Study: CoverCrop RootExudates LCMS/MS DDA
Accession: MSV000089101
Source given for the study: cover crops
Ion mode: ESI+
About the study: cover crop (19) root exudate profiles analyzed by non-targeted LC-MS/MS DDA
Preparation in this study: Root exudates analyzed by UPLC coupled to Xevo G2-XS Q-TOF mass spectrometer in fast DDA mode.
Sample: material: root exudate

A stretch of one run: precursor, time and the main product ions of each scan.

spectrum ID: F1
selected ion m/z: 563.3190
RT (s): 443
114.070 : 4858
147.103 : 3430
164.073 : 3859
179.105 : 3430
195.003 : 3430
197.136 : 3714
207.066 : 7617
217.054 : 3430
221.123 : 3430
251.146 : 4288
265.108 : 5285
281.156 : 6286
287.202 : 7429
315.200 : 3430
318.222 : 3430
319.198 : 10000
341.198 : 4430
365.179 : 3714
370.215 : 4858
371.045 : 4430
377.188 : 5574
385.062 : 4715
390.204 : 9284
421.076 : 4145
428.292 : 5574
462.293 : 5285
477.307 : 3430
479.783 : 9430
487.752 : 4430
513.176 : 3430
514.733 : 4145
545.267 : 5142
552.958 : 4288
555.301 : 4288

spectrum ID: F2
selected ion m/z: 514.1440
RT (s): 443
89.065 : 855
98.104 : 1266
101.060 : 10000
112.057 : 1045
144.991 : 1583
150.098 : 1361
157.082 : 1235
159.141 : 1108
179.071 : 1424
193.053 : 1127
193.063 : 1500
208.080 : 855
212.132 : 855
245.118 : 1235
265.111 : 1456
265.170 : 1551
266.107 : 1298
267.286 : 886
268.114 : 2658
271.081 : 855
278.047 : 1487
301.096 : 950
317.197 : 1551
321.140 : 886
339.997 : 981
368.213 : 886
375.244 : 1076
378.922 : 1139
379.230 : 1835
387.253 : 2628
392.181 : 950
395.213 : 918
408.221 : 1013
438.079 : 942
468.746 : 1646
474.214 : 1266

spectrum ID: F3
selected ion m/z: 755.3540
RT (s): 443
133.089 : 167
261.128 : 181
263.983 : 153
289.199 : 285
380.163 : 167
387.219 : 181
399.122 : 181
417.148 : 146
421.298 : 522
449.144 : 146
453.107 : 146
461.040 : 167
471.257 : 188
486.066 : 146
491.249 : 188
494.299 : 167
499.751 : 257
525.533 : 237
536.257 : 174
570.721 : 188
575.292 : 146
583.439 : 243
651.331 : 292
655.291 : 237
656.331 : 146
658.819 : 209
658.995 : 257
665.288 : 396
695.257 : 202
702.392 : 167
711.347 : 181
720.639 : 278
737.347 : 174
738.378 : 355
755.359 : 10000

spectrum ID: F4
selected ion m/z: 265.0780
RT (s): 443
65.036 : 234
81.034 : 234
83.088 : 244
107.050 : 234
107.090 : 517
119.085 : 244
121.026 : 1333
121.036 : 738
125.102 : 253
133.064 : 224
133.102 : 322
144.080 : 273
148.902 : 292
149.024 : 10000
150.030 : 925
150.036 : 820
160.013 : 253
164.153 : 331
174.034 : 224
182.087 : 234
189.062 : 879
195.106 : 224
207.071 : 1632
208.077 : 221
209.035 : 244
209.120 : 429
210.125 : 575
211.098 : 234
220.163 : 244
221.132 : 234
222.135 : 692
224.071 : 234
224.159 : 409
237.151 : 1519
248.069 : 390
251.165 : 1063

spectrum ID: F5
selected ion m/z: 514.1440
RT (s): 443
83.091 : 2372
88.048 : 1237
89.056 : 2166
101.060 : 10000
103.073 : 3660
109.067 : 1289
117.882 : 1237
149.029 : 1495
159.072 : 1443
161.119 : 1340
174.072 : 2939
174.098 : 2010
180.102 : 1495
193.053 : 1237
207.063 : 2320
211.102 : 1805
219.070 : 2217
226.081 : 1289
229.140 : 1340
267.105 : 1289
308.003 : 1392
315.161 : 1340
341.676 : 1289
350.214 : 1702
352.942 : 1237
366.199 : 1805
371.116 : 1753
388.799 : 2424
405.198 : 2939
407.129 : 1443
418.106 : 2785
438.076 : 1546
473.281 : 1340
497.108 : 1289
505.516 : 1856
511.769 : 2010

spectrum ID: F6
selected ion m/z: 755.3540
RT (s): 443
184.073 : 164
257.126 : 156
263.174 : 164
313.187 : 187
355.187 : 164
385.152 : 187
397.124 : 172
397.154 : 164
400.190 : 195
430.810 : 164
439.741 : 164
442.089 : 211
444.677 : 219
494.235 : 164
498.042 : 336
503.221 : 242
506.747 : 164
519.243 : 195
535.654 : 258
536.235 : 180
542.069 : 164
569.115 : 187
585.254 : 164
590.332 : 609
592.544 : 187
592.566 : 226
611.333 : 187
634.572 : 336
661.834 : 180
664.138 : 336
696.204 : 195
696.413 : 172
711.295 : 172
725.288 : 164
727.281 : 211
755.364 : 10000

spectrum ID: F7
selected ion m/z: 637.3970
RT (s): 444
89.063 : 3158
128.007 : 5790
207.065 : 3817
215.131 : 10000
247.093 : 3420
247.129 : 3290
250.790 : 4210
266.117 : 3817
349.134 : 3420
350.184 : 3553
386.201 : 5000
391.192 : 3158
405.202 : 3158
430.206 : 3158
437.173 : 3420
456.246 : 3290
459.747 : 3553
476.157 : 4607
486.161 : 5922
493.115 : 4342
511.166 : 5206
511.182 : 4607
513.242 : 5132
528.304 : 4475
531.275 : 7634
557.115 : 3158
578.232 : 3027
586.229 : 4736
594.298 : 3685
597.306 : 3158
603.353 : 3290
604.570 : 4210
605.466 : 3553
622.237 : 9342
628.825 : 3027
629.965 : 3553

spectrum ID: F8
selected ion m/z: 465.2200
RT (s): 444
107.051 : 2581
126.021 : 4730
128.114 : 6555
131.093 : 3656
132.987 : 3333
137.058 : 3333
142.934 : 3010
144.035 : 2581
149.022 : 2472
150.088 : 2472
161.102 : 3547
163.134 : 6772
184.100 : 3010
192.146 : 3333
204.984 : 2472
205.122 : 2581
222.111 : 2903
225.054 : 2581
238.179 : 3439
247.173 : 5266
257.025 : 3764
265.108 : 4300
278.015 : 2687
286.824 : 2581
297.077 : 2581
310.177 : 3764
338.202 : 3118
343.074 : 2687
375.092 : 3547
383.066 : 4730
404.288 : 3764
417.659 : 2796
421.296 : 2903
429.141 : 2903
447.254 : 4932
465.216 : 10000

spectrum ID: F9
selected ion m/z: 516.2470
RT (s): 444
74.060 : 2556
105.069 : 3083
112.048 : 2331
123.123 : 2782
149.026 : 2181
207.111 : 2481
211.091 : 2105
233.047 : 2181
238.983 : 2030
247.116 : 1880
256.145 : 1955
257.171 : 2481
264.064 : 1880
265.095 : 1955
276.131 : 1955
282.113 : 1955
293.156 : 1880
328.098 : 1880
328.164 : 3158
331.245 : 2030
334.118 : 2707
352.163 : 2105
357.149 : 2782
372.194 : 2030
386.180 : 3458
415.940 : 2105
418.233 : 2331
435.167 : 2331
456.198 : 1955
473.224 : 2632
475.362 : 3008
487.248 : 10000
489.941 : 2556
498.271 : 2406
498.391 : 3233
507.269 : 5641

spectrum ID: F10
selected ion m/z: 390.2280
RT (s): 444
72.048 : 4364
95.090 : 7092
96.096 : 6727
145.025 : 4184
149.023 : 4046
160.052 : 4910
163.036 : 5090
168.111 : 5455
169.077 : 4729
169.126 : 4184
173.102 : 4364
186.144 : 3999
192.147 : 4545
197.173 : 4364
204.990 : 4364
224.013 : 4545
225.171 : 4545
235.063 : 4729
251.057 : 3999
276.107 : 4545
281.131 : 4364
284.145 : 5090
288.202 : 5455
291.151 : 4545
291.181 : 10000
309.263 : 9277
327.196 : 4910
333.189 : 4545
347.273 : 7818
349.197 : 6546
354.105 : 6181
369.655 : 4545
372.236 : 5820
372.273 : 7092
373.308 : 6001
390.231 : 8367

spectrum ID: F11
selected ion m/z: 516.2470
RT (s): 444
103.066 : 4115
125.097 : 3672
133.080 : 3527
135.121 : 8081
171.095 : 4115
174.031 : 5583
175.135 : 4409
207.068 : 3672
233.066 : 4555
238.178 : 3821
292.140 : 3672
298.123 : 3672
303.088 : 4115
303.234 : 6025
307.207 : 3527
342.148 : 8818
344.170 : 6174
370.189 : 7933
371.180 : 3672
377.178 : 7344
387.215 : 3821
388.186 : 6174
390.124 : 4115
408.148 : 10000
435.114 : 6762
435.225 : 5291
473.859 : 3672
481.093 : 3672
488.271 : 5291
507.273 : 7790
507.785 : 8230
509.275 : 5731

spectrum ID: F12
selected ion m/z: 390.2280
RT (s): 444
105.067 : 2732
121.094 : 3208
124.045 : 2969
128.059 : 3325
131.077 : 3088
135.050 : 2852
137.101 : 5464
156.087 : 2494
156.990 : 2852
180.080 : 2969
197.102 : 3801
216.141 : 2969
217.129 : 2852
222.165 : 2969
231.120 : 4158
236.166 : 2732
236.990 : 2494
241.102 : 2494
248.131 : 2852
249.143 : 2612
255.146 : 2494
262.078 : 7485
275.008 : 2494
285.150 : 4514
294.280 : 8433
307.159 : 3921
314.100 : 2852
320.100 : 3208
332.197 : 3564
346.307 : 5225
349.173 : 2612
349.199 : 2612
350.168 : 3445
355.183 : 5347
372.179 : 2494
390.228 : 10000
